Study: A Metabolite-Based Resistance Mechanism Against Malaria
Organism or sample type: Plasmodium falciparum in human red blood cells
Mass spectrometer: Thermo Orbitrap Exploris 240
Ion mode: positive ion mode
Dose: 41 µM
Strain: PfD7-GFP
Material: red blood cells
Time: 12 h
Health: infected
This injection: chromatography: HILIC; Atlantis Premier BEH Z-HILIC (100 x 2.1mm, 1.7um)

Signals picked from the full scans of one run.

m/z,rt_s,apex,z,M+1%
799.052,856,1.1e5,-,-
802.419,856,1.1e5,-,-
779.426,856,1.1e5,-,-
756.400,856,7.9e4,-,-
839.666,856,7.1e4,-,-
893.293,857,1.7e5,-,-
375.321,857,1.5e5,-,-
892.938,857,1.1e5,-,-
441.110,857,9.4e4,-,-
798.947,857,9.2e4,-,-
886.468,857,7.3e4,-,-
802.628,857,6.9e4,-,-
891.706,858,1.2e5,-,-
794.158,858,1.1e5,-,-
839.555,858,7.9e4,-,-
795.420,858,7.9e4,-,-
849.498,858,6.7e4,-,-
844.329,859,1.6e5,-,-
838.329,859,1.2e5,-,-
802.471,859,8.5e4,-,-
846.997,860,1.7e5,-,-
799.996,860,1.2e5,-,-
893.878,860,8.6e4,-,-
797.737,860,8.5e4,-,-
850.053,860,7.4e4,-,-
805.636,861,1.5e5,-,-
796.000,861,1.4e5,-,-
800.103,861,1.2e5,-,-
893.411,861,1.2e5,1,74
887.290,861,1.1e5,-,-
896.879,861,9.5e4,-,-
839.165,861,8.7e4,-,-
843.110,861,8.5e4,-,-
813.215,861,8.3e4,-,-
795.315,861,7.4e4,-,-
894.584,861,7.0e4,-,-
843.835,861,2.2e5,-,-
837.831,861,1.4e5,-,-
894.351,861,1.4e5,-,-
891.764,861,1.3e5,-,-
800.049,861,1.2e5,-,-
723.335,861,9.9e4,-,-
890.115,861,8.8e4,-,-
844.775,861,8.1e4,-,-
857.770,861,8.1e4,-,-
793.892,861,7.2e4,-,-
887.232,861,6.8e4,-,-
892.057,862,1.8e5,-,-
799.788,862,1.3e5,-,-
847.054,862,1.3e5,-,-
261.037,862,9.8e4,-,-
802.577,862,8.7e4,-,-
847.109,862,8.0e4,-,-
852.304,862,7.0e4,-,-
759.652,863,1.8e5,-,-
850.336,863,1.5e5,-,-
796.527,863,1.2e5,-,-
798.157,863,1.2e5,-,-
797.633,863,1.0e5,-,-
838.555,863,8.4e4,-,-
857.167,863,8.3e4,-,-
839.997,863,6.9e4,-,-
798.369,864,1.9e5,-,-
797.842,864,1.8e5,-,-
794.630,864,1.1e5,-,-
842.167,864,9.9e4,-,-
899.113,864,7.8e4,-,-
844.109,865,1.8e5,2,78
718.011,865,1.7e5,-,-
842.054,865,1.3e5,-,-
845.053,865,1.0e5,-,-
124.039,865,9.5e4,-,-
838.609,865,9.3e4,-,-
891.527,865,9.2e4,-,-
842.999,865,7.3e4,-,-
688.502,866,1.7e5,-,-
798.264,866,1.6e5,-,-
841.944,866,1.5e5,-,-
756.500,866,1.4e5,-,-
805.529,866,1.2e5,-,-
687.082,866,1.2e5,-,-
756.449,866,1.2e5,-,-
805.581,866,1.1e5,-,-
798.315,866,1.1e5,-,-
894.466,866,1.0e5,-,-
779.609,866,9.8e4,-,-
779.518,866,9.8e4,-,-
779.700,866,9.8e4,-,-
688.547,866,9.3e4,-,-
779.791,866,9.1e4,-,-
800.154,866,7.9e4,-,-
887.879,866,7.9e4,-,-
721.478,867,1.7e5,-,-
797.789,867,1.5e5,-,-
234.145,867,1.5e5,-,-
858.393,867,1.1e5,-,-
892.410,867,1.1e5,-,-
849.108,867,1.0e5,-,-
843.222,867,9.9e4,-,-
795.208,867,9.6e4,-,-
893.758,867,7.9e4,-,-
896.349,868,1.3e5,-,-
842.831,868,1.3e5,-,-
850.281,868,1.3e5,-,-
795.577,868,1.2e5,-,-
845.774,868,9.3e4,-,-
888.408,868,9.1e4,-,-
893.702,868,8.9e4,-,-
896.998,868,7.3e4,-,-
688.593,868,7.1e4,-,-
793.998,869,1.2e5,-,-
799.944,869,1.2e5,-,-
799.895,869,1.1e5,-,-
837.386,869,7.8e4,-,-
888.702,869,7.7e4,-,-
842.278,870,2.1e5,2,75
846.774,870,1.9e5,2,77
838.274,870,1.7e5,1,46
840.777,870,1.4e5,-,-
798.053,870,1.3e5,-,-
802.208,870,1.3e5,-,-
802.261,870,1.3e5,-,-
839.888,870,1.2e5,-,-
886.348,870,1.2e5,-,-
837.163,870,1.1e5,-,-
802.523,870,1.1e5,-,-
892.586,870,1.1e5,-,-
225.016,870,9.0e4,-,-
794.208,870,8.3e4,-,-
802.366,871,1.8e5,-,-
893.641,871,1.2e5,-,-
837.443,871,8.6e4,-,-
885.688,871,7.7e4,-,-
799.264,872,2.9e5,-,-
844.385,872,2.6e5,-,-
759.301,872,2.3e5,-,-
850.503,872,1.5e5,-,-
844.163,872,1.1e5,-,-
760.148,872,1.0e5,-,-
858.115,872,1.0e5,-,-
793.049,872,8.9e4,-,-
794.049,872,8.4e4,-,-
798.527,872,7.8e4,-,-
798.999,873,1.6e5,-,-
756.350,873,1.5e5,-,-
887.231,873,1.5e5,-,-
798.421,873,1.4e5,-,-
798.631,873,1.3e5,-,-
840.889,873,1.2e5,-,-
688.410,873,1.2e5,-,-
890.057,873,1.2e5,-,-
800.208,873,1.0e5,-,-
844.663,873,2.0e5,-,-
794.997,873,1.8e5,-,-
887.997,873,1.7e5,-,-
798.473,873,1.6e5,-,-
759.151,873,1.1e5,-,-
892.470,873,1.0e5,-,-
857.770,873,1.0e5,-,-
723.383,873,9.5e4,-,-
796.316,874,2.6e5,-,-
794.683,874,2.4e5,-,-
892.938,874,2.1e5,-,-
798.105,874,1.4e5,-,-
891.587,874,1.4e5,-,-
838.666,874,1.3e5,-,-
813.215,874,1.2e5,-,-
887.410,874,1.1e5,-,-
850.114,874,1.1e5,-,-
802.471,874,9.6e4,-,-
846.664,875,2.5e5,-,-
186.981,875,2.2e5,-,-
838.053,875,1.9e5,-,-
756.550,875,1.8e5,-,-
799.685,875,1.7e5,-,-
891.822,875,1.6e5,-,-
842.721,875,1.6e5,2,83
893.413,875,1.4e5,1,83
843.330,875,1.3e5,-,-
893.586,875,1.1e5,-,-
805.689,875,1.0e5,-,-
842.611,876,1.9e5,2,69
844.000,876,1.6e5,-,-
839.833,876,1.2e5,-,-
795.419,876,7.4e4,-,-
839.553,876,7.4e4,-,-
721.096,877,2.1e5,-,-
896.703,877,1.8e5,-,-
721.526,877,1.3e5,-,-
793.208,877,1.3e5,-,-
802.102,877,1.1e5,-,-
887.115,877,1.1e5,-,-
798.578,877,1.0e5,-,-
245.233,877,7.9e4,-,-
888.999,877,7.5e4,-,-
892.526,877,7.4e4,-,-
893.057,878,2.4e5,-,-
891.706,878,1.8e5,-,-
796.737,878,1.7e5,-,-
805.583,878,1.5e5,-,-
